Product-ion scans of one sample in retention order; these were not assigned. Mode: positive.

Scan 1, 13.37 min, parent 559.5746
439.290 : 100.0
440.372 : 24.2
455.289 : 7.0
479.329 : 27.8
480.424 : 4.8
540.276 : 4.9
541.289 : 4.9

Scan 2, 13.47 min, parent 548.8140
262.303 : 8.6
282.251 : 22.0
292.228 : 100.0
293.207 : 24.4
300.276 : 38.5
301.164 : 4.8
318.258 : 21.7
338.262 : 5.1
356.271 : 12.6
398.392 : 19.3
399.303 : 8.3
530.478 : 22.4
531.358 : 8.7

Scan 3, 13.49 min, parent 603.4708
483.351 : 100.0
484.362 : 25.2
499.364 : 5.0
523.321 : 24.1
524.352 : 5.8

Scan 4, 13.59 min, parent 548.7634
282.248 : 36.8
292.250 : 100.0
294.245 : 61.6
300.216 : 64.1
318.264 : 45.7
338.326 : 19.9
356.340 : 23.0
398.278 : 22.4
419.234 : 17.8
489.292 : 22.1
529.338 : 38.0
530.466 : 32.0
531.290 : 20.0
532.361 : 27.8

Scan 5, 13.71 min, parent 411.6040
135.072 : 8.3
225.086 : 5.6
229.079 : 7.4
241.149 : 11.1
269.128 : 28.9
270.173 : 6.4
283.298 : 7.2
285.176 : 9.6
287.206 : 6.6
341.195 : 12.4
353.254 : 100.0
354.262 : 34.7
365.272 : 7.0
393.268 : 17.8

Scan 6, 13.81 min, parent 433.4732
225.022 : 11.0
228.053 : 10.2
294.297 : 13.0
343.303 : 10.2
388.264 : 16.6
391.247 : 30.9
396.339 : 29.1
397.337 : 14.8
406.397 : 11.8
413.308 : 10.7
414.352 : 100.0
414.987 : 13.9
415.352 : 12.7
416.288 : 21.5

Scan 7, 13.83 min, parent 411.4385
229.187 : 15.9
267.148 : 14.3
269.158 : 39.0
283.226 : 10.7
284.161 : 13.2
285.194 : 20.9
287.159 : 11.6
323.231 : 11.2
341.209 : 13.4
353.269 : 100.0
354.287 : 14.2
391.238 : 12.7
392.302 : 13.2
393.299 : 41.9

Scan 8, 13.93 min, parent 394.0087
173.081 : 13.3
199.116 : 13.5
213.077 : 7.6
241.163 : 7.7
251.153 : 25.6
267.163 : 22.0
268.165 : 100.0
269.172 : 54.2
293.201 : 20.8
297.185 : 8.3
307.251 : 8.0
311.189 : 27.4
335.267 : 14.2
377.304 : 33.4

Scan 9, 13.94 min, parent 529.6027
270.244 : 31.6
271.289 : 51.1
272.307 : 50.0
360.218 : 41.3
388.474 : 25.5
417.160 : 25.4
460.242 : 26.6
473.232 : 27.9
478.265 : 27.9
483.200 : 78.7
487.198 : 33.7
510.340 : 34.7
511.285 : 100.0
512.377 : 56.2

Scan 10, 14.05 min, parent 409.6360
189.072 : 22.7
217.098 : 7.7
257.118 : 7.4
267.171 : 12.2
269.078 : 7.6
283.130 : 29.6
284.150 : 15.6
285.161 : 100.0
286.160 : 16.4
297.206 : 6.8
321.131 : 7.0
325.255 : 7.4
339.160 : 34.4
391.231 : 14.9

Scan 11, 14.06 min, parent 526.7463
270.268 : 100.0
271.276 : 21.3
282.318 : 4.6
300.295 : 16.0
508.507 : 9.0

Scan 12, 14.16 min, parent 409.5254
133.155 : 12.2
189.076 : 15.8
229.140 : 12.4
267.190 : 14.4
283.123 : 24.1
285.114 : 100.0
286.190 : 22.5
321.172 : 15.5
339.194 : 20.7
340.169 : 17.7
353.258 : 13.7
391.267 : 35.0
392.296 : 15.9
393.219 : 19.2

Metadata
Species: Fungi
MS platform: amaZon X
Preparation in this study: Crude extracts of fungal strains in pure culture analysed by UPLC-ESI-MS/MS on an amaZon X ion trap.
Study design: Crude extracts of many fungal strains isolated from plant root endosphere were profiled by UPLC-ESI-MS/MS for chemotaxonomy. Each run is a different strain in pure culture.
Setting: root endosphere isolate
Method: UPLC-ESI-MS/MS, amaZon X
Material: crude extract of pure fungal culture
Study: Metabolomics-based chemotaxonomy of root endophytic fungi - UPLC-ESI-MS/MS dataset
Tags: Endophytes, Fungi
